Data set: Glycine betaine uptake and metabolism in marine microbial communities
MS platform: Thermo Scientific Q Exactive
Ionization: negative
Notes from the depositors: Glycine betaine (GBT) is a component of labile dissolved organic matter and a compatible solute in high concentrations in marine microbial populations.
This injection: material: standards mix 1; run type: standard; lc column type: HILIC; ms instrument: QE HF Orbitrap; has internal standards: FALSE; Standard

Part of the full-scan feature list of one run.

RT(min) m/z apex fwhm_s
4.84 132.0558 8.5e5 7
4.84 109.0397 7.8e5 9
4.89 60.9830 1.4e6 9
4.89 135.9442 1.4e6 13
4.94 116.9275 2.6e6 17
4.97 60.0080 2.1e6 37
5.00 135.9442 1.3e6 25
5.00 83.0239 1.0e6 12
5.03 60.9958 6.9e6 51
5.09 61.0012 1.2e6 8
5.12 106.0400 7.7e6 4
5.12 107.0353 1.9e6 4
5.12 109.0397 1.4e6 4
5.12 91.0291 9.0e5 4
5.12 82.0399 8.1e5 5
5.12 145.0511 6.9e5 9
5.16 116.9275 2.5e6 17
5.19 61.0005 1.4e6 38
5.21 60.9830 1.4e6 12
5.22 130.0500 4.5e6 32
5.28 60.9831 1.4e6 16
5.28 60.8695 7.3e5 33
5.30 107.0353 1.1e6 4
5.34 60.9958 6.9e6 23
5.39 106.0400 1.2e7 4
5.39 107.0353 3.6e6 4
5.39 132.0558 2.0e6 4
5.39 109.0397 1.4e6 4
5.39 145.0511 1.4e6 5
5.39 91.0290 1.4e6 4
5.39 120.0557 1.1e6 4
5.39 130.0402 8.8e5 4
5.39 121.0510 8.5e5 6
5.39 105.0447 7.3e5 5
5.39 171.0669 7.3e5 8
5.39 157.0511 6.9e5 6
5.40 135.9442 1.0e6 66
5.42 134.0463 1.1e7 23
5.48 61.0008 1.3e6 5
5.48 60.9799 8.2e5 6
